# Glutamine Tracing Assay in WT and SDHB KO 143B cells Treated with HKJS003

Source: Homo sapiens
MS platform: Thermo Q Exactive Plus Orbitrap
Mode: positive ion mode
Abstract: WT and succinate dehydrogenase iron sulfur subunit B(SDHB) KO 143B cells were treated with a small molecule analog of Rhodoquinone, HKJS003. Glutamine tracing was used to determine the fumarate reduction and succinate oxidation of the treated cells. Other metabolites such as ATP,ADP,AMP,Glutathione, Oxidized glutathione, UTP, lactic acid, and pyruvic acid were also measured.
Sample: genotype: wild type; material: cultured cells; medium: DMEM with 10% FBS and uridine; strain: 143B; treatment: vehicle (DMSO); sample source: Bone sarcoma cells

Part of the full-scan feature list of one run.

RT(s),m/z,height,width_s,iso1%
7,118.091,3.6e4,7,-
7,106.087,3.3e4,16,-
9,163.133,4.2e4,41,-
9,205.086,4.1e4,12,-
12,168.123,3.9e4,23,-
13,155.107,3.8e4,17,-
13,223.155,3.1e4,17,-
16,556.442,4.3e4,33,-
16,272.186,3.3e4,22,-
17,119.085,5.5e4,9,-
17,118.091,4.2e4,9,-
17,181.097,3.2e4,25,-
19,220.133,3.9e4,52,-
19,211.133,3.5e4,14,-
19,246.152,3.3e4,15,-
19,134.097,3.2e4,16,-
20,139.076,3.7e4,14,-
20,149.060,3.3e4,20,-
23,119.085,4.9e4,12,-
23,174.113,4.2e4,14,-
23,130.150,4.0e4,12,-
23,371.163,3.3e4,13,-
23,130.170,3.2e4,7,-
23,98.080,2.6e4,12,-
25,196.017,1.6e5,12,-
25,113.964,7.9e4,14,-
25,232.191,5.1e4,42,-
25,207.160,3.1e4,19,-
25,537.377,2.8e4,10,-
26,211.156,3.9e4,13,-
26,118.091,3.6e4,12,-
26,140.070,3.0e4,17,-
28,85.040,4.3e4,28,-
28,111.985,4.0e4,39,-
28,96.056,3.7e4,25,-
28,113.091,3.4e4,22,-
28,156.150,3.3e4,23,-
28,110.097,3.0e4,22,-
29,153.066,4.2e4,38,-
29,163.076,3.2e4,16,-
31,119.086,6.6e4,38,-
31,319.284,3.7e4,45,-
31,527.435,3.6e4,43,-
31,139.076,3.5e4,14,-
31,133.076,2.9e4,13,-
32,164.120,3.9e4,14,-
32,144.077,3.2e4,13,-
33,120.056,3.5e4,30,-
33,285.181,2.9e4,9,-
33,170.154,2.9e4,25,-
35,240.142,3.8e4,12,-
35,202.108,3.5e4,9,-
36,200.128,3.3e4,29,-
38,165.139,5.0e4,14,-
38,168.069,4.7e4,12,-
38,140.069,4.6e4,7,-
38,144.066,4.3e4,14,-
38,164.093,3.9e4,71,-
38,221.140,3.5e4,14,-
38,195.113,3.1e4,9,-
39,141.077,4.8e4,39,-
39,164.120,4.4e4,13,-
39,236.165,3.9e4,84,-
39,101.116,3.5e4,48,-
39,135.081,3.5e4,29,-
39,207.124,3.2e4,29,-
39,201.160,3.1e4,12,-
41,155.107,5.0e4,80,-
41,106.087,3.7e4,20,-
41,160.097,2.5e4,10,-
42,120.102,6.5e4,83,-
42,118.091,4.2e4,17,-
42,213.123,3.4e4,30,-
44,246.152,3.4e4,25,-
44,120.056,3.4e4,17,-
45,94.046,5.2e4,13,-
45,365.207,3.3e4,14,-
45,211.169,3.0e4,14,-
45,546.400,2.8e4,10,-
45,128.093,2.5e4,14,-
46,130.144,5.1e4,19,-
46,181.097,4.0e4,19,-
48,144.077,4.4e4,22,-
48,120.081,4.3e4,14,-
49,178.087,3.4e4,13,-
49,222.149,3.3e4,23,-
51,181.145,4.1e4,72,-
51,400.244,4.0e4,14,-
51,156.150,2.7e4,9,-
52,133.064,4.4e4,26,-
52,101.060,4.0e4,14,-
52,186.185,4.0e4,75,-
52,207.161,3.3e4,12,-
54,130.168,4.6e4,33,-
54,158.093,4.3e4,29,-
54,239.201,3.7e4,13,-
55,130.154,2.0e5,39,-
55,74.095,7.6e4,41,-
55,130.148,6.3e4,38,-
55,127.062,4.0e4,29,-
55,149.096,3.9e4,35,-
55,163.123,3.6e4,45,-
55,130.207,3.5e4,27,-
55,613.183,3.3e4,10,-
55,141.091,3.2e4,14,-
55,125.096,3.2e4,10,-
57,127.050,4.2e4,104,-
57,761.221,4.2e4,52,-
57,163.075,3.9e4,20,-
57,263.082,3.9e4,16,-
57,211.133,3.8e4,12,-
57,115.095,3.6e4,72,-
57,216.160,2.9e4,14,-
58,132.081,4.3e4,46,-
58,432.281,4.1e4,7,-
58,112.095,3.7e4,88,-
59,131.156,1.1e5,74,-
59,371.163,3.5e4,19,-
59,130.111,3.2e4,9,-
59,183.138,3.2e4,13,-
61,130.169,5.3e4,64,-
61,164.120,5.1e4,17,-
61,160.097,3.3e4,7,-
61,210.113,3.1e4,22,-
62,130.176,4.3e4,25,-
62,114.103,4.1e4,67,-
62,125.038,3.4e4,10,-
62,98.985,3.3e4,9,-
64,130.155,1.8e5,26,-
64,184.133,5.3e4,77,-
64,84.064,4.6e4,23,-
64,165.991,4.5e4,38,-
64,193.145,4.3e4,23,-
64,94.046,4.1e4,13,-
64,96.056,4.0e4,74,-
64,120.091,3.1e4,14,-
65,186.953,4.7e4,72,-
65,118.091,3.9e4,25,-
65,168.123,3.6e4,19,-
65,108.058,3.5e4,19,-
65,170.154,3.4e4,30,-
65,87.045,3.1e4,12,-
65,590.427,2.9e4,14,-
65,178.087,2.9e4,10,-
65,105.070,2.7e4,19,-
67,172.146,4.5e4,16,-
67,130.143,4.5e4,17,-
67,110.097,4.1e4,30,-
67,222.149,3.7e4,10,-
67,97.065,3.7e4,36,-
67,149.071,3.3e4,13,-
67,532.412,2.8e4,13,-
68,186.004,4.8e4,51,-
68,124.112,4.4e4,59,-
68,213.123,4.1e4,16,-
68,244.191,3.9e4,41,-
68,515.413,3.7e4,9,-
68,197.140,3.6e4,41,-
68,358.234,3.5e4,46,-
68,246.152,3.1e4,22,-
70,164.120,4.5e4,12,-
70,188.111,3.8e4,69,-
70,107.086,3.7e4,39,-
70,106.087,3.6e4,22,-
70,228.196,3.3e4,17,-
71,137.059,3.5e4,12,-
71,165.139,3.5e4,10,-
71,204.087,3.2e4,16,-
72,133.064,3.9e4,26,-
72,85.040,3.7e4,27,-
72,192.102,3.6e4,13,-
72,255.232,3.1e4,10,-
72,140.070,2.8e4,25,-
74,105.111,1.2e5,13,-
74,119.085,6.0e4,10,-
74,184.181,3.2e4,16,-
74,99.067,3.2e4,27,-
74,172.112,3.2e4,32,-
75,130.154,1.5e5,75,-
75,193.109,4.8e4,56,-
75,179.093,4.3e4,41,-
75,172.108,3.7e4,7,-
75,213.185,3.5e4,83,-
75,211.133,2.9e4,12,-
75,180.138,2.7e4,30,-
77,483.409,3.9e4,42,-
77,634.453,3.2e4,72,-
77,613.183,3.1e4,14,-
77,134.097,2.7e4,16,-
78,241.216,5.1e4,69,-
78,144.077,4.4e4,36,-
78,429.279,4.3e4,25,-
78,205.145,4.2e4,36,-
78,89.035,3.8e4,51,-
78,101.060,3.4e4,17,-
78,133.076,3.2e4,30,-
78,135.081,3.1e4,14,-
78,201.160,2.8e4,12,-
78,196.108,2.6e4,10,-
80,746.562,3.6e4,14,-
80,527.435,3.3e4,22,-
80,125.038,3.2e4,13,-
80,181.097,3.0e4,33,-
81,153.077,4.8e4,46,-
81,196.017,4.6e4,10,-
81,188.128,4.1e4,23,-
81,182.118,3.3e4,23,-
81,158.093,3.3e4,33,-
81,207.124,3.3e4,30,-
83,138.055,4.5e4,104,-
83,351.330,3.6e4,25,-
83,105.070,2.9e4,16,-
84,74.099,7.3e4,27,-
84,119.086,5.0e4,7,-
84,174.113,4.1e4,72,-
84,365.207,3.1e4,39,-
86,164.120,4.3e4,22,-
86,139.075,3.6e4,35,-
87,144.928,7.2e4,88,-
87,125.096,3.8e4,27,-
87,556.442,3.8e4,17,-
87,181.015,3.4e4,38,-
87,678.479,2.8e4,13,-
87,162.091,2.6e4,13,-
88,332.331,4.3e4,64,-
88,204.087,3.5e4,10,-
88,515.414,3.4e4,13,-
88,214.180,2.7e4,7,-
90,119.085,5.1e4,16,-
90,104.037,3.8e4,52,-
90,153.981,3.8e4,30,-
90,272.186,3.1e4,23,-
90,272.222,2.7e4,14,-
91,198.017,4.7e4,94,-
91,181.134,3.9e4,32,-
91,232.170,3.8e4,20,-
91,314.269,3.4e4,20,-
91,395.356,3.2e4,22,-
93,432.281,3.7e4,33,-
93,232.998,3.7e4,16,-
93,182.154,3.6e4,10,-
93,163.076,3.6e4,29,-
93,179.129,3.3e4,14,-
93,109.065,2.8e4,39,-
94,199.015,5.4e4,77,-
94,184.181,4.1e4,19,-
94,106.087,4.0e4,29,-
94,164.093,4.0e4,26,-
94,170.154,3.9e4,20,-
94,133.086,2.9e4,16,-
96,182.191,5.4e4,29,-
96,197.154,3.8e4,81,-
96,251.201,3.7e4,87,-
96,211.169,3.3e4,16,-
96,193.145,3.0e4,10,-
96,144.066,2.7e4,16,-
97,111.021,4.6e4,59,-
97,280.163,4.4e4,87,-
97,339.264,4.0e4,22,-
97,369.429,3.6e4,38,-
97,134.097,2.9e4,10,-
99,196.133,4.8e4,103,-
99,114.055,4.4e4,36,-
99,202.144,4.1e4,29,-
99,149.071,3.6e4,17,-
99,202.108,3.6e4,32,-
99,99.067,2.8e4,14,-
100,357.147,4.4e4,67,-
101,206.154,1.6e5,59,-
101,180.067,4.3e4,13,-
101,122.060,3.8e4,39,-
101,85.040,3.1e4,10,-
101,590.427,3.1e4,17,-
103,120.056,3.3e4,41,-
103,210.113,3.1e4,16,-
104,172.112,4.0e4,25,-
104,200.165,3.7e4,38,-
104,160.097,3.3e4,13,-
104,613.184,2.7e4,12,-
106,237.196,2.3e5,55,-
106,130.155,1.3e5,36,-
106,164.120,5.0e4,17,-
106,118.091,4.6e4,25,-
106,208.133,4.0e4,42,-
106,127.062,3.8e4,20,-
106,432.281,3.4e4,7,-
107,128.954,2.1e5,77,-
107,178.133,5.1e4,19,-
107,132.081,4.3e4,14,-
107,222.149,4.2e4,17,-
109,148.097,4.8e4,91,-
109,388.342,3.9e4,17,-
110,198.149,8.1e4,7,-
110,250.051,5.1e4,87,-
110,120.081,4.7e4,45,-
110,153.139,4.0e4,32,-
110,163.123,3.8e4,12,-
110,240.142,3.3e4,16,-
110,199.217,2.9e4,9,-
112,127.098,4.0e4,6,-
112,124.112,3.8e4,12,-
113,792.576,2.3e5,4,43
113,385.274,2.0e5,9,-
113,311.258,1.5e5,13,-
113,775.548,8.1e4,7,-
114,838.560,2.5e5,7,43
114,313.274,1.7e5,9,-
114,489.357,1.2e5,7,-
114,840.573,9.6e4,7,-
114,812.545,9.2e4,6,-
114,836.545,8.8e4,6,-
114,336.311,6.8e4,29,-
116,762.529,3.5e5,6,43
116,790.562,3.4e5,9,49
116,904.591,3.2e5,7,-
116,788.545,3.0e5,9,46
116,603.535,2.7e5,9,44
116,627.535,2.5e5,9,38
116,880.590,2.3e5,7,47
116,902.575,1.9e5,9,58
116,364.342,1.8e5,9,-
116,625.520,1.8e5,9,44
116,577.520,1.6e5,7,-
116,906.604,1.4e5,6,-
116,492.324,1.3e5,7,-
116,629.551,1.2e5,6,-
116,882.603,1.2e5,7,-
116,760.513,9.3e4,6,-
116,575.504,8.7e4,9,-
116,776.553,8.3e4,6,-
117,750.543,2.6e5,10,58
117,748.526,2.5e5,10,54
117,740.524,2.0e5,9,-
117,531.408,1.6e5,14,-
117,605.551,7.8e4,7,-
119,190.050,4.3e5,10,-
119,724.528,3.7e5,10,52
119,768.553,3.0e5,11,52
119,716.523,2.2e5,11,48
119,87.511,2.1e5,6,-
119,84.620,1.9e5,6,-
119,752.559,1.7e5,11,46
119,538.520,1.6e5,10,-
119,81.506,1.5e5,4,-
119,532.440,1.4e5,27,-
119,113.133,1.3e5,6,-
119,452.395,1.0e5,11,-
119,380.337,9.9e4,20,-
119,628.195,9.1e4,7,-
119,878.572,7.3e4,9,-
120,279.159,4.3e5,13,17
120,830.570,2.5e5,11,68
120,84.396,2.1e5,6,-
120,854.570,1.7e5,11,57
120,856.585,1.7e5,13,64
120,822.636,1.6e5,17,-
120,742.537,1.5e5,11,-
120,84.732,1.5e5,6,-
120,167.034,1.4e5,9,-
120,794.568,1.4e5,11,57
120,728.523,1.3e5,10,-
120,297.084,1.1e5,7,-
120,338.342,1.0e5,10,-
120,464.374,1.0e5,9,-
120,722.510,1.0e5,9,-
120,121.029,9.5e4,9,-
120,223.064,9.4e4,6,-
120,468.390,9.4e4,16,-
120,496.421,9.3e4,13,-
120,371.101,9.2e4,9,-
120,431.384,8.5e4,7,-
120,556.443,6.4e4,9,-
120,515.413,6.3e4,9,-
122,766.574,4.1e5,13,59
122,804.554,3.4e5,10,38
122,754.538,3.1e5,14,54
122,399.251,3.0e5,10,-
122,820.621,2.8e5,13,57
122,818.606,2.2e5,11,49
122,710.551,1.9e5,14,47
122,84.284,1.8e5,14,-
122,770.567,1.8e5,16,57
122,778.538,1.7e5,10,46
122,87.398,1.4e5,16,-
122,89.842,1.1e5,10,-
122,512.416,1.1e5,16,-
122,858.599,1.1e5,10,-
122,81.617,1.0e5,14,-
122,860.616,9.7e4,11,-
122,86.952,8.2e4,10,-
122,369.352,8.2e4,34,-
122,778.578,7.9e4,11,-
122,244.191,7.4e4,10,-
122,119.086,7.4e4,79,-
123,742.575,3.9e5,14,39
123,87.511,3.2e5,13,-
123,738.575,2.8e5,14,36
123,776.580,2.8e5,11,-
123,81.506,2.7e5,11,-
123,82.956,2.1e5,7,-
